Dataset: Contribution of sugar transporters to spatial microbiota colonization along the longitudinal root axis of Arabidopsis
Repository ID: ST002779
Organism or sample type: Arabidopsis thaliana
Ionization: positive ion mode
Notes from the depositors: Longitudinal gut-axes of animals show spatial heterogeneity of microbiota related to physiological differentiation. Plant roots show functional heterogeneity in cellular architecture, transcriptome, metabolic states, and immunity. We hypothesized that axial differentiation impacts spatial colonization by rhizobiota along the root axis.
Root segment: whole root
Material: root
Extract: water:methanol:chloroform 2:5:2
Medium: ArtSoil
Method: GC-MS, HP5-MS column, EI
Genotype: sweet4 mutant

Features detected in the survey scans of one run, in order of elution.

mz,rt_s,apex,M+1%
346.1,814,2.1e3,-
170.0,814,1.9e3,-
435.1,814,1.6e3,41
109.0,814,1.5e3,-
331.1,815,4.3e3,-
332.1,815,1.6e3,-
253.0,815,5.1e3,-
253.9,815,1.6e3,-
333.1,817,2.5e3,-
277.1,817,2.3e3,32
183.0,820,1.6e3,-
332.1,820,1.3e3,-
111.0,821,1.6e3,-
318.1,821,1.8e3,-
140.0,821,1.7e3,-
221.0,821,4.8e3,23
317.1,821,4.6e3,-
201.1,821,3.8e3,25
152.0,821,1.8e3,-
257.1,821,8.0e3,24
188.1,821,6.5e3,-
251.0,821,2.9e3,-
199.0,821,1.9e3,-
220.0,821,1.7e3,-
247.1,821,4.0e3,24
359.1,821,1.4e3,-
356.1,821,1.3e3,-
299.1,822,3.9e3,-
174.0,822,1.6e3,-
189.0,825,3.0e3,-
333.0,825,2.7e3,32
204.1,825,3.6e3,-
305.1,825,3.3e3,-
307.1,825,3.2e3,29
276.0,825,1.7e3,-
331.0,825,1.6e3,-
205.1,825,3.8e3,-
277.1,825,1.9e3,-
108.0,828,1.3e3,-
94.0,828,1.6e3,-
214.1,829,6.9e3,21
121.0,829,5.9e3,-
120.0,829,5.7e3,-
65.1,829,1.8e3,-
93.0,830,2.3e3,-
91.0,830,3.0e3,-
68.0,830,1.7e3,-
346.1,830,1.4e3,-
174.0,830,1.3e3,-
258.1,830,5.3e3,28
218.1,830,3.0e3,-
82.0,830,2.0e3,-
186.0,830,1.6e3,-
128.1,831,1.0e4,-
244.1,831,9.4e3,27
172.1,831,4.2e3,-
219.0,831,2.3e3,-
303.1,831,1.7e3,-
216.0,831,1.3e3,-
392.2,831,5.3e3,35
302.1,831,4.1e3,-
154.0,831,2.1e3,-
182.0,831,1.3e3,-
276.1,831,2.4e3,-
66.9,832,2.5e3,-
221.0,832,2.0e3,-
155.0,833,3.8e3,-
156.0,833,2.6e3,-
429.1,833,1.6e3,-
118.0,835,3.7e3,-
357.1,835,1.9e3,29
246.1,835,1.5e3,-
315.0,835,1.4e3,-
227.0,835,1.3e3,-
299.0,836,2.5e3,-
140.0,836,2.0e3,-
370.1,837,1.8e3,31
193.0,837,3.1e3,-
343.0,838,1.3e3,37
174.0,838,2.9e3,-
217.1,838,8.0e3,-
142.1,838,3.5e3,-
218.0,838,2.7e3,-
203.0,838,1.4e3,-
157.0,839,4.4e3,-
256.1,839,2.6e3,-
171.0,840,2.2e3,-
292.1,840,3.2e3,29
189.0,840,2.8e3,-
334.1,840,1.9e3,-
333.1,840,4.9e3,-
185.0,840,4.4e3,-
245.0,840,2.9e3,-
219.0,840,2.1e3,-
139.0,840,1.6e3,-
95.0,840,1.5e3,-
216.1,840,1.4e3,-
169.0,840,1.3e3,-
305.1,840,1.1e4,28
129.1,840,9.6e3,-
231.1,840,7.2e3,25
143.0,840,4.9e3,-
319.1,840,4.4e3,31
229.1,840,3.6e3,-
116.0,840,3.1e3,-
99.0,840,2.0e3,-
151.0,840,1.7e3,-
221.1,841,8.9e3,27
67.0,841,6.1e3,-
285.0,841,5.2e3,24
115.0,841,4.4e3,-
303.1,841,3.8e3,-
301.0,841,3.3e3,29
215.0,841,3.2e3,-
190.0,841,2.5e3,-
163.0,841,1.9e3,-
201.0,841,1.7e3,-
111.0,841,1.6e3,-
173.0,841,1.5e3,-
304.1,841,1.3e3,-
141.0,841,2.1e3,-
331.1,841,1.5e3,-
244.0,841,1.3e3,-
160.0,845,2.3e3,-
129.0,845,6.2e3,-
258.2,845,1.0e4,24
132.0,845,8.2e3,-
145.0,845,4.1e3,-
201.1,845,1.7e3,-
300.2,845,1.3e3,-
159.0,845,1.3e3,-
218.1,846,4.1e3,-
179.0,846,3.0e3,-
189.0,846,2.6e3,-
178.0,846,2.0e3,-
192.0,846,1.4e3,-
209.1,846,1.1e4,19
224.1,846,9.3e3,18
203.0,846,1.4e3,-
111.0,846,1.3e3,-
194.0,847,3.4e3,-
119.0,847,3.3e3,-
165.0,847,1.3e3,-
219.1,847,2.7e3,-
193.0,847,2.2e3,-
305.1,847,2.1e3,-
292.1,847,7.5e3,32
231.0,847,1.9e3,-
277.1,847,1.5e3,-
333.1,847,7.0e3,31
66.9,850,2.5e3,-
316.1,852,3.5e3,31
66.9,853,2.1e3,-
379.1,856,2.3e3,40
72.1,857,9.7e3,-
204.1,857,7.7e3,-
200.0,857,3.5e3,-
259.0,857,2.3e3,-
66.9,857,2.2e3,-
289.0,857,2.1e3,-
88.0,857,1.9e3,-
170.0,857,1.8e3,-
185.0,857,1.8e3,-
331.1,857,1.6e3,-
68.0,857,1.6e3,-
303.1,857,1.6e3,-
169.0,857,1.5e3,-
193.0,857,1.4e3,-
112.0,857,1.3e3,-
189.1,857,1.1e4,-
100.0,857,1.1e4,-
176.0,857,1.0e4,-
191.0,857,8.6e3,-
146.1,857,8.3e3,-
156.1,857,7.6e3,-
205.1,857,7.1e3,-
264.1,857,7.0e3,26
218.1,857,6.9e3,-
102.0,857,4.4e3,-
216.0,857,4.2e3,-
332.1,857,4.0e3,-
190.0,857,3.9e3,-
248.1,857,3.8e3,-
228.1,857,3.6e3,-
99.0,857,3.6e3,-
406.1,857,3.6e3,33
61.0,857,3.5e3,-
83.0,857,3.4e3,-
229.0,857,3.3e3,-
142.0,857,3.3e3,-
304.1,857,3.0e3,-
128.0,857,2.8e3,-
186.0,857,2.7e3,-
155.0,857,2.3e3,-
171.0,857,2.1e3,-
98.0,857,2.0e3,-
261.1,857,2.0e3,-
242.0,857,1.9e3,-
274.1,857,1.9e3,-
168.0,857,1.7e3,-
262.0,857,1.6e3,-
202.0,857,1.6e3,-
187.0,857,1.4e3,-
278.1,857,1.3e3,-
320.1,857,1.3e3,-
182.0,857,1.3e3,-
300.0,857,1.2e3,-
116.0,857,1.1e4,-
172.1,857,9.0e3,-
257.1,857,6.5e3,-
288.1,857,6.2e3,-
214.1,857,5.8e3,-
258.1,857,5.7e3,-
244.1,857,5.4e3,-
230.0,857,5.3e3,-
163.0,857,5.1e3,14
113.0,857,4.1e3,-
234.1,857,3.7e3,-
215.1,857,3.7e3,-
272.1,857,3.6e3,-
135.0,857,3.4e3,-
104.0,857,3.1e3,-
422.1,857,3.1e3,38
85.0,857,2.9e3,-
203.0,857,2.8e3,-
347.1,857,2.8e3,-
256.0,857,2.6e3,-
378.1,857,2.6e3,-
177.0,857,2.5e3,-
201.0,857,2.4e3,-
391.1,857,2.3e3,-
192.0,857,2.3e3,-
226.0,857,2.3e3,-
160.0,857,2.0e3,-
333.1,857,2.0e3,33
114.0,857,2.0e3,-
302.0,857,1.9e3,-
183.0,857,1.8e3,-
362.1,857,1.8e3,-
346.0,857,1.7e3,-
198.0,857,1.7e3,-
154.0,857,1.5e3,-
141.0,857,1.5e3,-
270.0,857,1.4e3,-
306.1,857,1.4e3,-
111.0,857,1.4e3,-
161.0,857,1.4e3,-
188.0,857,4.8e3,-
84.0,857,2.8e3,-
285.1,857,2.2e3,-
286.0,857,2.1e3,-
206.0,857,2.0e3,-
273.0,857,1.8e3,-
305.1,857,1.8e3,-
260.0,857,1.6e3,-
301.0,857,1.4e3,-
120.0,857,1.4e3,-
220.0,857,1.3e3,-
219.1,858,3.4e3,-
345.0,858,1.4e3,-
275.1,859,2.6e3,-
211.0,859,2.1e3,-
336.1,861,1.4e3,-
279.1,862,3.8e3,18
192.0,862,2.0e3,-
281.0,863,2.8e3,32
223.0,863,1.3e3,-
175.0,863,2.3e3,-
221.1,863,7.2e3,-
295.1,863,3.0e3,23
242.0,863,2.6e3,-
222.0,863,2.2e3,-
159.0,863,2.0e3,-
335.1,863,4.2e3,-
271.0,863,2.1e3,-
243.1,864,2.5e3,-
307.1,864,2.1e3,-
146.1,864,4.8e3,-
345.1,865,1.6e3,-
170.0,866,1.3e3,-
227.1,866,3.3e3,-
202.0,867,1.7e3,-
241.1,867,1.9e3,-
179.0,868,1.4e3,-
146.1,869,5.8e3,-
159.0,870,2.4e3,-
232.0,870,1.3e3,-
246.1,870,5.2e3,-
247.1,870,3.0e3,-
176.0,870,2.2e3,-
244.0,870,1.8e3,-
231.0,870,5.1e3,-
258.0,870,3.4e3,-
156.0,870,2.3e3,-
288.1,870,2.1e3,-
172.1,870,3.6e3,-
66.9,871,2.4e3,-
291.1,871,1.5e3,-
242.0,872,2.7e3,-
263.1,872,1.9e3,-
389.1,872,1.8e3,-
277.1,872,6.8e3,29
364.1,872,3.1e3,-
335.1,872,3.0e3,-
163.0,875,3.1e3,-
299.0,875,1.3e3,-
365.2,875,7.7e3,31
306.1,875,5.4e3,-
435.2,875,4.0e3,38
301.1,875,3.2e3,-
345.1,875,3.2e3,37
177.0,875,2.0e3,-
222.0,875,1.6e3,-
406.1,875,1.5e3,-
220.1,875,1.0e4,-
143.0,875,7.4e3,-
229.1,875,6.6e3,-
89.0,875,6.3e3,-
221.0,875,6.1e3,-
375.1,875,2.7e3,-
145.0,875,2.7e3,-
291.1,875,2.1e3,-
361.1,875,2.1e3,-
233.0,875,2.0e3,-
466.2,875,1.3e3,-
191.1,875,1.1e4,23
159.0,875,8.0e3,-
335.1,875,5.4e3,34
85.0,875,3.3e3,-
113.0,875,3.2e3,-
271.0,875,2.7e3,-
169.0,875,2.6e3,-
141.0,875,2.5e3,-
197.0,875,2.1e3,-
273.1,875,1.8e3,-
170.0,875,1.8e3,-
241.1,875,1.6e3,-
269.0,875,1.4e3,-
347.1,875,1.3e3,-
317.1,876,1.1e4,-
132.0,876,1.0e4,-
101.0,876,9.9e3,-
116.0,876,9.8e3,-
202.1,876,9.3e3,-
259.1,876,7.9e3,-
115.0,876,7.1e3,-
158.0,876,6.3e3,-
303.1,876,5.1e3,-
231.1,876,5.0e3,-
84.0,876,4.8e3,-
86.0,876,4.7e3,-
175.0,876,4.6e3,-
230.0,876,4.0e3,-
302.1,876,4.0e3,-
200.1,876,3.4e3,-
315.1,876,3.4e3,-
329.1,876,3.2e3,-
289.1,876,3.1e3,-
118.0,876,3.0e3,-
216.1,876,3.0e3,-
199.0,876,2.9e3,-
144.0,876,2.4e3,-
185.0,876,2.3e3,-
156.0,876,2.1e3,-
285.0,876,1.8e3,-
161.0,876,1.7e3,-
272.1,876,1.6e3,-
341.0,876,1.5e3,-
176.0,876,1.5e3,-
227.0,876,1.3e3,-
99.1,876,9.2e3,-
102.0,876,6.9e3,-
203.0,876,5.9e3,-
246.1,876,5.7e3,-
318.1,876,5.2e3,-
260.1,876,5.1e3,-
215.1,876,5.1e3,-
242.1,876,5.0e3,-
288.1,876,5.0e3,-
186.1,876,4.1e3,-
257.0,876,3.5e3,-
114.0,876,3.0e3,-
314.1,876,2.9e3,-
160.0,876,2.8e3,-
155.0,876,2.7e3,-
214.0,876,2.3e3,-
232.0,876,2.0e3,-
228.0,876,1.9e3,-
304.1,876,1.8e3,-
213.0,876,1.6e3,-
286.0,876,1.3e3,-
198.0,876,2.1e3,-
364.2,876,3.1e3,-
278.1,877,1.8e3,-
264.1,877,2.2e3,-
403.2,878,3.7e3,39
503.2,878,2.8e3,-
520.3,878,5.6e3,34
503.3,878,3.8e3,44
160.0,879,2.8e3,-
